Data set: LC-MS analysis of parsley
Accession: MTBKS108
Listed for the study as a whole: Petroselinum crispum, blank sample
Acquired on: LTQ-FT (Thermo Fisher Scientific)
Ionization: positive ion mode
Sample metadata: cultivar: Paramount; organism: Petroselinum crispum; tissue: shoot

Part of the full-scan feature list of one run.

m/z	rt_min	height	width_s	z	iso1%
564.919	45.42	4.5e4	19	-	-
113.034	45.47	3.6e4	18	-	-
1031.371	45.54	5.6e4	15	-	-
481.135	45.54	4.6e4	29	-	-
1129.807	45.59	2.8e4	24	-	-
564.891	45.59	2.4e4	33	-	-
475.218	45.63	1.1e5	19	-	-
372.210	45.63	8.2e4	14	-	-
713.299	45.63	6.8e4	11	-	-
846.067	45.63	3.9e4	24	-	-
981.323	45.67	1.7e5	17	-	-
725.158	45.67	7.5e4	14	-	-
611.233	45.72	1.9e5	19	1	28
609.218	45.72	7.2e4	11	1	29
483.723	45.72	2.9e4	46	-	-
857.276	45.77	1.2e5	14	-	-
411.129	45.77	1.1e5	22	-	-
903.216	45.77	9.9e4	17	-	-
677.193	45.77	6.3e4	11	-	-
803.236	45.82	8.1e4	11	-	-
467.091	45.82	5.3e4	17	-	-
771.401	45.86	1.6e5	35	-	-
674.287	45.86	9.4e4	17	-	-
683.385	45.86	6.3e4	24	-	-
469.265	45.86	4.8e4	11	-	-
401.181	45.86	4.7e4	17	-	-
462.235	45.86	4.7e4	11	-	-
636.271	45.86	2.3e4	21	-	-
783.196	45.91	1.1e5	23	1	36
1035.292	45.91	4.4e4	18	-	-
788.434	45.91	3.0e4	14	-	-
693.276	45.95	1.9e5	21	1	43
883.249	45.95	1.7e5	14	-	-
434.196	45.95	1.5e5	15	-	-
769.385	45.95	8.9e4	23	-	-
538.219	45.95	6.2e4	28	-	-
503.321	45.95	3.5e4	18	-	-
481.228	45.95	3.0e4	12	-	-
421.206	45.95	2.8e4	17	-	-
488.178	46.01	9.9e4	26	-	-
463.123	46.01	8.6e4	18	-	-
449.109	46.01	5.2e4	12	-	-
677.283	46.01	4.1e4	15	-	-
425.092	46.01	3.2e4	33	-	-
307.102	46.06	1.6e5	26	-	-
1065.302	46.06	9.5e4	15	1	43
513.255	46.06	8.2e4	15	-	-
545.186	46.06	6.9e4	15	-	-
562.212	46.06	4.3e4	17	-	-
409.208	46.06	3.3e4	84	-	-
699.380	46.11	1.5e5	24	1	29
346.129	46.11	1.4e5	17	-	-
709.269	46.11	3.3e4	21	-	-
589.192	46.17	7.1e4	17	-	-
903.217	46.23	1.2e5	18	-	-
651.156	46.23	8.3e4	21	-	-
813.208	46.23	6.3e4	18	-	-
388.159	46.23	4.5e4	18	-	-
697.356	46.23	4.3e4	14	-	-
699.264	46.23	3.0e4	20	-	-
697.161	46.30	1.5e5	14	-	-
417.175	46.30	7.1e4	24	-	-
862.466	46.30	5.5e4	10	-	-
667.257	46.36	5.0e4	14	-	-
747.086	46.36	4.5e4	19	-	-
387.128	46.36	3.9e4	14	-	-
404.156	46.41	4.4e4	19	-	-
198.185	46.41	2.9e4	198	-	-
595.032	46.46	4.6e4	31	-	-
594.997	46.46	3.8e4	23	-	-
1127.654	46.46	3.3e4	16	-	-
962.244	46.51	7.0e4	65	-	-
843.416	46.51	6.1e4	27	-	-
502.286	46.51	4.8e4	12	-	-
183.086	46.51	3.9e4	286	-	-
595.426	46.51	2.6e4	20	-	-
843.428	46.55	5.4e4	44	-	-
673.223	46.55	4.2e4	73	-	-
769.382	46.61	9.6e4	22	-	-
475.218	46.61	8.4e4	26	-	-
1124.129	46.61	3.7e4	24	-	-
748.641	46.61	3.6e4	60	-	-
523.347	46.69	9.2e4	26	-	-
418.280	46.69	9.0e4	13	-	-
510.254	46.69	5.4e4	17	-	-
635.271	46.76	9.7e4	75	1	38
339.092	46.76	8.5e4	25	-	-
857.403	46.76	8.5e4	21	-	-
729.277	46.76	7.8e4	21	-	-
421.206	46.76	5.6e4	38	-	-
591.341	46.76	2.3e4	34	-	-
616.270	46.83	2.2e5	17	-	-
1245.315	46.83	1.3e5	17	1	59
477.139	46.83	6.5e4	25	-	-
469.231	46.83	3.7e4	17	-	-
225.097	46.83	2.2e4	28	-	-
1301.307	46.90	1.3e5	16	-	-
737.231	46.90	1.1e5	16	-	-
1120.612	46.90	3.5e4	14	-	-
785.266	46.90	3.4e4	14	-	-
1216.299	46.90	3.4e4	32	-	-
667.257	46.90	3.2e4	32	-	-
609.348	46.97	6.6e4	35	-	-
549.289	46.97	4.6e4	14	-	-
436.216	46.97	4.2e4	23	-	-
842.247	46.97	3.7e4	14	-	-
479.118	47.02	9.8e4	23	-	-
509.129	47.02	6.3e4	18	-	-
645.346	47.02	2.5e4	23	-	-
263.092	47.02	2.3e4	14	-	-
395.191	47.07	1.4e5	31	-	-
793.254	47.07	6.1e4	14	-	-
681.374	47.07	3.8e4	23	-	-
499.182	47.07	3.8e4	18	-	-
699.375	47.07	2.2e4	49	-	-
375.155	47.14	1.7e5	20	-	-
525.363	47.14	1.6e5	22	1	26
667.150	47.14	8.9e4	43	1	39
459.148	47.14	6.1e4	14	-	-
665.228	47.14	2.8e4	27	-	-
823.262	47.21	1.3e5	17	-	-
723.141	47.21	7.7e4	21	-	-
417.174	47.21	3.7e4	27	-	-
631.185	47.21	3.4e4	31	-	-
399.165	47.28	1.6e5	21	-	-
931.439	47.28	7.7e4	26	-	-
455.132	47.28	4.9e4	21	-	-
857.402	47.28	4.6e4	25	-	-
695.276	47.28	2.9e4	20	-	-
855.391	47.35	8.4e4	17	1	38
711.287	47.35	4.8e4	25	-	-
522.223	47.42	1.2e5	18	-	-
681.168	47.42	1.1e5	21	-	-
464.249	47.42	9.8e4	20	-	-
693.278	47.42	8.1e4	27	-	-
425.093	47.42	4.0e4	39	-	-
395.227	47.50	3.2e4	36	-	-
452.119	47.55	1.3e5	12	-	-
507.183	47.55	8.1e4	17	-	-
527.272	47.55	7.8e4	23	-	-
451.217	47.55	6.4e4	10	-	-
665.295	47.55	4.9e4	23	-	-
321.082	47.59	1.5e5	15	-	-
519.212	47.62	1.2e5	15	-	-
964.823	47.62	1.1e5	26	-	-
517.718	47.77	1.6e5	19	-	-
750.205	47.77	1.3e5	35	-	-
562.952	47.77	1.3e5	33	-	-
962.246	47.77	1.2e5	64	-	-
959.689	47.77	1.2e5	42	-	-
612.644	47.77	1.1e5	42	-	-
650.883	47.77	1.1e5	28	2	117
747.088	47.77	1.1e5	66	-	-
651.473	47.77	1.0e5	28	-	-
519.112	47.82	1.5e5	28	-	-
562.073	47.82	1.2e5	99	-	-
614.740	47.82	1.1e5	109	-	-
959.673	47.82	9.9e4	73	-	-
673.224	47.82	9.8e4	33	-	-
610.567	47.82	8.9e4	33	-	-
651.434	47.82	8.3e4	37	-	-
650.112	47.82	4.2e4	23	-	-
650.989	47.89	2.1e5	23	-	-
650.921	47.89	1.5e5	26	-	-
130.234	47.89	1.1e5	28	-	-
516.974	47.89	1.0e5	61	-	-
650.473	47.89	5.5e4	33	-	-
675.750	47.95	8.8e4	35	-	-
523.349	48.00	1.3e5	22	-	-
671.958	48.00	4.2e4	33	-	-
843.097	48.05	1.1e5	52	-	-
615.792	48.05	4.7e4	43	-	-
541.227	48.10	1.0e5	12	-	-
686.206	48.10	4.5e4	19	-	-
746.104	48.15	5.8e4	29	-	-
609.347	48.15	5.7e4	30	-	-
535.108	48.21	1.3e5	13	-	-
1334.345	48.26	1.2e5	20	-	-
399.164	48.26	7.9e4	26	-	-
675.755	48.26	6.4e4	20	-	-
598.365	48.26	4.0e4	27	-	-
565.155	48.32	5.5e4	36	-	-
633.240	48.38	5.5e4	20	-	-
598.086	48.38	3.8e4	30	-	-
463.123	48.44	1.8e5	14	-	-
518.840	48.44	5.7e4	71	-	-
464.249	48.59	7.1e4	20	-	-
549.122	48.65	7.3e4	37	-	-
671.970	48.65	4.4e4	26	-	-
551.141	48.70	2.3e5	23	-	-
682.049	48.70	6.5e4	33	-	-
681.470	48.70	5.4e4	47	-	-
136.237	48.70	5.1e4	13	-	-
467.095	48.76	2.2e5	21	-	-
879.249	48.76	9.2e4	17	-	-
959.684	48.76	8.1e4	43	-	-
681.424	48.76	7.2e4	26	-	-
231.050	48.76	6.9e4	17	-	-
680.909	48.76	6.3e4	30	-	-
659.181	48.82	2.2e5	17	-	-
451.121	48.82	1.4e5	21	-	-
517.718	48.82	1.3e5	53	-	-
750.204	48.82	1.2e5	38	-	-
1124.109	48.82	1.1e5	51	-	-
612.647	48.82	9.9e4	37	-	-
748.646	48.82	9.5e4	46	-	-
249.061	48.82	8.3e4	24	-	-
839.164	48.82	5.5e4	41	-	-
480.494	48.82	4.8e4	33	-	-
614.281	48.88	2.1e5	21	-	-
490.195	48.88	1.9e5	24	-	-
701.279	48.88	1.7e5	14	-	-
560.322	48.88	7.6e4	76	-	-
518.465	48.88	7.1e4	105	-	-
610.568	48.88	6.7e4	46	-	-
1361.796	48.88	5.5e4	30	-	-
724.355	48.93	2.2e5	21	1	35
717.252	48.93	1.7e5	18	-	-
964.828	48.93	1.5e5	99	-	-
695.288	48.93	1.3e5	22	-	-
967.419	48.93	1.2e5	37	-	-
675.747	48.93	9.7e4	48	-	-
677.024	48.93	9.5e4	37	-	-
521.333	49.05	1.0e5	18	-	-
519.588	49.05	4.2e4	40	-	-
563.831	49.05	3.9e4	86	-	-
1417.317	49.18	1.7e5	16	-	-
464.249	49.18	6.9e4	16	-	-
515.169	49.18	5.5e4	25	-	-
737.374	49.18	2.6e4	25	-	-
693.277	49.24	1.2e5	20	1	46
513.160	49.31	1.6e5	20	-	-
1387.306	49.31	9.4e4	25	-	-
530.187	49.31	7.5e4	25	-	-
249.206	49.31	3.4e4	21	-	-
738.023	49.31	2.4e4	25	-	-
476.249	49.38	8.4e4	17	-	-
651.266	49.38	5.5e4	31	-	-
455.119	49.38	4.8e4	25	-	-
697.365	49.38	4.3e4	45	-	-
501.143	49.45	3.6e4	17	-	-
460.719	49.52	2.7e4	25	-	-
650.259	49.52	2.6e4	33	-	-
751.759	49.52	2.3e4	38	-	-
609.347	49.60	2.0e5	25	-	-
565.155	49.60	1.2e5	53	-	-
317.196	49.67	1.3e5	21	-	-
295.102	49.67	5.9e4	25	-	-
462.232	49.67	4.6e4	24	-	-
713.323	49.73	1.4e5	21	-	-
649.248	49.73	6.0e4	79	-	-
538.360	49.73	5.8e4	16	-	-
521.331	49.80	2.2e5	20	-	-
609.181	49.80	1.9e5	15	-	-
683.385	49.87	1.6e5	38	1	35
597.255	49.87	1.0e5	15	-	-
967.406	49.87	5.1e4	39	-	-
516.230	49.87	2.8e4	26	-	-
419.191	49.92	7.4e4	18	-	-
436.219	49.92	6.4e4	22	-	-
613.691	49.92	3.3e4	70	-	-
519.315	49.92	2.2e4	22	-	-
1255.264	49.98	1.8e5	22	1	56
1169.262	49.98	1.8e5	30	1	67
755.406	49.98	1.5e5	26	1	37
483.187	49.98	1.0e5	23	-	-
560.321	49.98	3.9e4	103	-	-
518.939	49.98	2.8e4	15	-	-
520.712	49.98	2.7e4	62	-	-
519.263	49.98	2.4e4	15	-	-
1285.275	50.03	1.3e5	18	1	63
614.058	50.03	6.5e4	22	-	-
483.719	50.03	3.3e4	26	-	-
613.055	50.03	2.8e4	18	-	-
741.203	50.11	1.4e5	22	1	41
459.222	50.11	1.3e5	22	-	-
559.144	50.11	8.0e4	30	-	-
610.567	50.11	3.3e4	59	-	-
595.259	50.17	9.3e4	15	-	-
419.227	50.17	4.8e4	16	-	-
853.231	50.17	3.8e4	15	-	-
464.247	50.17	2.7e4	28	-	-
425.092	50.24	2.2e5	19	1	17
476.176	50.24	6.5e4	15	-	-
633.255	50.24	2.6e4	32	-	-
707.216	50.29	1.6e5	15	-	-
537.218	50.29	1.3e5	15	-	-
763.238	50.29	8.3e4	24	-	-
466.264	50.29	5.1e4	24	-	-
361.186	50.29	4.7e4	15	-	-
449.237	50.29	4.0e4	11	-	-
711.192	50.36	2.0e5	16	-	-
654.169	50.36	3.0e4	28	-	-
566.158	50.36	2.9e4	127	-	-
609.348	50.43	1.4e5	21	1	22
584.262	50.43	6.3e4	13	-	-
967.418	50.43	4.8e4	41	-	-
921.426	50.43	2.5e4	33	-	-
442.264	50.50	1.2e5	20	-	-
425.238	50.50	8.9e4	26	-	-
393.157	50.50	3.4e4	19	-	-
483.723	50.50	2.5e4	21	-	-
525.197	50.57	2.0e5	16	-	-
1067.233	50.57	1.6e5	16	-	-
595.166	50.57	3.0e4	26	-	-
425.286	50.57	2.6e4	36	-	-
649.292	50.64	1.6e5	17	1	38
637.270	50.64	1.3e5	15	1	41
423.164	50.70	1.1e5	13	-	-
607.331	50.70	6.2e4	20	-	-
518.463	50.70	3.1e4	40	-	-
763.243	50.74	9.3e4	20	-	-
676.279	50.74	3.6e4	16	-	-
659.271	50.79	2.2e5	16	1	38
818.213	50.79	1.3e5	16	-	-
632.292	50.79	7.5e4	19	-	-
1225.408	50.79	6.8e4	13	1	83
709.272	50.79	6.8e4	16	-	-
579.243	50.79	5.7e4	13	-	-
693.163	50.79	5.1e4	19	-	-
647.274	50.79	3.1e4	27	1	55
641.251	50.79	2.9e4	16	-	-
517.718	50.84	5.3e4	21	-	-
681.367	50.84	5.0e4	37	-	-
997.319	50.84	3.6e4	17	-	-
403.196	50.91	7.5e4	17	-	-
1023.276	50.91	7.3e4	20	-	-
483.244	50.91	6.3e4	43	-	-
962.245	50.91	4.5e4	56	-	-
1127.647	50.91	3.1e4	32	-	-
610.234	50.97	1.9e5	15	-	-
611.217	50.97	1.2e5	18	-	-
1199.272	50.97	1.1e5	43	1	63
614.298	50.97	7.7e4	27	-	-
644.068	50.97	5.0e4	24	-	-
309.134	50.97	2.7e4	15	-	-
697.275	51.02	7.2e4	15	-	-
841.407	51.02	6.9e4	55	-	-
555.263	51.02	6.3e4	27	-	-
468.213	51.02	5.6e4	18	-	-
571.135	51.02	2.7e4	19	-	-
849.241	51.07	3.9e4	18	-	-
851.258	51.15	8.9e4	18	-	-
541.248	51.15	8.2e4	29	-	-
703.297	51.15	6.3e4	18	-	-
521.332	51.15	2.7e4	20	-	-
460.181	51.22	1.5e5	23	-	-
443.155	51.22	1.3e5	23	-	-
425.144	51.22	9.2e4	18	-	-
995.300	51.22	9.1e4	40	-	-
476.176	51.22	8.5e4	21	-	-
442.265	51.22	7.0e4	23	-	-
769.387	51.22	5.5e4	31	1	35
649.248	51.22	4.4e4	35	1	34
525.235	51.22	2.4e4	35	-	-
607.332	51.31	8.9e4	21	-	-
675.268	51.31	4.8e4	30	-	-
624.356	51.31	2.6e4	30	-	-
518.465	51.31	2.4e4	21	-	-
695.291	51.40	8.3e4	41	-	-
847.231	51.40	4.4e4	21	-	-
633.251	51.50	6.2e4	70	-	-
769.215	51.50	4.9e4	20	-	-
694.282	51.50	4.4e4	29	-	-
631.201	51.57	1.6e5	22	-	-
487.195	51.57	4.2e4	18	-	-
663.304	51.71	9.4e4	13	-	-
478.149	51.71	8.7e4	26	-	-
719.217	51.71	7.5e4	22	-	-
843.098	51.71	6.9e4	22	-	-
281.109	51.71	5.9e4	26	-	-
479.157	51.71	5.0e4	17	-	-
1088.547	51.76	2.2e5	13	2	78
265.092	51.76	1.9e5	17	-	-
427.145	51.76	1.8e5	17	-	-
656.328	51.76	1.8e5	17	2	65
887.425	51.76	1.7e5	17	1	66
868.530	51.76	1.4e5	17	-	-
463.194	51.76	1.2e5	21	1	24
868.942	51.76	1.2e5	17	-	-
1090.051	51.76	9.2e4	9	-	-
447.220	51.76	8.8e4	17	-	-
719.334	51.76	7.7e4	13	-	-
559.186	51.76	7.3e4	13	-	-
868.391	51.76	7.2e4	13	-	-
967.427	51.76	6.5e4	72	-	-
517.718	51.76	6.4e4	173	-	-
516.971	51.76	6.4e4	48	-	-
585.383	51.76	5.6e4	13	-	-
750.207	51.76	5.2e4	51	-	-
259.081	51.76	3.5e4	17	-	-
871.452	51.81	1.8e5	13	1	51
452.198	51.81	1.7e5	17	2	45
873.429	51.81	1.5e5	22	1	51
902.380	51.81	1.2e5	17	1	59
1045.246	51.81	1.2e5	30	1	49
444.212	51.81	1.1e5	17	2	43
875.925	51.81	8.1e4	13	-	-
519.212	51.81	6.6e4	90	-	-
525.163	51.81	4.6e4	17	-	-
